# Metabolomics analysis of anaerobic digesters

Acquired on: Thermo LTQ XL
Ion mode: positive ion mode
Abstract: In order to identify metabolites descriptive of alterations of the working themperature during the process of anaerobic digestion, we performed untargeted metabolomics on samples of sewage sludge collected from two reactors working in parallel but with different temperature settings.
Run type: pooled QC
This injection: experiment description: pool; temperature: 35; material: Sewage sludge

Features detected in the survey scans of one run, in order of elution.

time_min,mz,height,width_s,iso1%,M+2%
22.17,64.015,3.0e5,38,-,-
22.17,120.966,1.9e4,11,-,-
22.17,124.086,8.7e3,8,-,-
22.18,165.109,2.6e5,16,-,-
22.20,164.104,2.6e4,30,-,-
22.21,81.044,9.6e3,54,-,-
22.23,286.107,1.4e4,9,-,-
22.24,286.121,1.3e4,17,-,-
22.26,479.276,1.7e4,57,-,-
22.26,326.067,1.2e4,19,-,-
22.26,507.328,8.3e3,33,-,-
22.27,267.172,9.4e3,14,-,-
22.29,268.102,1.1e4,18,-,-
22.30,118.086,8.9e4,23,-,-
22.32,59.061,1.2e4,9,-,-
22.32,164.124,9.2e3,18,-,-
22.33,140.001,9.7e4,27,-,-
22.35,164.080,1.5e4,22,-,-
22.35,164.140,1.4e4,21,-,-
22.35,325.072,1.4e4,11,-,-
22.35,356.352,1.1e4,8,-,-
22.35,449.217,8.4e3,10,-,-
22.36,60.044,4.1e5,6,-,-
22.36,114.091,1.3e4,21,-,-
22.36,165.115,1.2e4,65,-,-
22.38,164.124,9.0e3,21,-,-
22.38,326.069,8.8e3,9,-,-
22.38,163.133,8.0e3,5,-,-
22.39,455.349,1.2e4,5,-,-
22.39,77.071,9.7e3,22,-,-
22.41,79.988,1.2e4,8,-,-
22.42,123.091,3.8e5,6,-,-
22.42,165.109,2.7e5,5,-,-
22.42,286.122,7.9e3,9,-,-
22.44,281.189,1.1e4,143,-,-
22.44,325.073,1.1e4,7,-,-
22.44,288.116,8.5e3,7,-,-
22.45,268.103,1.1e4,12,-,-
22.47,364.091,9.4e3,14,-,-
22.49,212.086,1.1e4,23,-,-
22.49,166.116,9.4e3,20,-,-
22.52,287.116,8.3e4,6,-,-
22.53,146.094,1.1e4,14,-,-
22.58,59.061,1.6e4,6,-,-
22.58,158.996,1.6e4,15,-,-
22.58,219.017,9.4e3,39,-,-
22.59,123.091,4.1e5,10,-,-
22.59,170.128,2.2e4,38,-,-
22.61,114.893,9.9e3,12,-,-
22.61,289.113,8.5e3,5,-,-
22.62,287.116,8.4e4,11,-,-
22.62,146.093,2.3e4,19,-,-
22.62,95.060,8.1e3,7,-,-
22.64,164.106,5.7e4,13,-,-
22.64,326.065,1.0e4,7,-,-
22.67,105.042,9.1e3,22,-,-
22.68,104.107,8.5e3,9,-,-
22.73,201.026,1.3e4,16,-,-
22.73,96.921,1.1e4,58,-,-
22.74,60.044,3.9e5,5,-,-
22.76,286.120,1.9e4,11,-,-
22.76,164.120,1.2e4,53,-,-
22.76,114.091,1.2e4,5,-,-
22.76,326.067,1.1e4,25,-,-
22.76,503.376,9.4e3,82,-,-
22.76,356.352,7.9e3,29,-,-
22.77,286.106,1.4e4,23,-,-
22.77,194.117,8.1e3,13,-,-
22.80,165.109,2.4e5,12,-,-
22.82,242.087,1.0e4,21,-,-
22.82,326.068,8.5e3,5,-,-
22.83,123.091,4.0e5,13,-,-
22.83,112.895,2.3e4,42,-,-
22.83,114.091,1.2e4,12,-,-
22.86,287.117,8.4e4,45,-,-
22.86,150.094,1.3e4,42,-,-
22.88,64.015,2.3e5,8,-,-
22.88,77.071,8.0e3,43,-,-
22.89,268.097,2.1e4,15,-,-
22.91,286.107,1.5e4,15,-,-
22.91,104.107,8.7e3,18,-,-
22.92,165.109,2.7e5,6,-,-
22.92,118.086,1.3e5,65,-,-
22.94,288.117,1.0e4,53,-,-
22.95,60.044,3.6e5,6,-,-
22.95,302.305,1.0e4,47,-,-
22.97,391.284,8.6e3,31,-,-
22.98,144.982,8.4e3,6,-,-
23.00,60.044,4.2e5,11,-,-
23.00,123.091,4.0e5,8,-,-
23.00,64.015,2.4e5,8,-,-
23.00,81.988,2.0e4,14,-,-
23.00,164.080,1.2e4,25,-,-
23.04,83.060,9.7e3,44,-,-
23.06,123.091,3.5e5,13,-,-
23.06,263.178,1.0e4,23,-,-
23.07,268.103,1.2e4,14,-,-
23.07,415.324,8.7e3,8,-,-
23.09,164.104,2.6e4,16,-,-
23.09,218.033,8.3e3,29,-,-
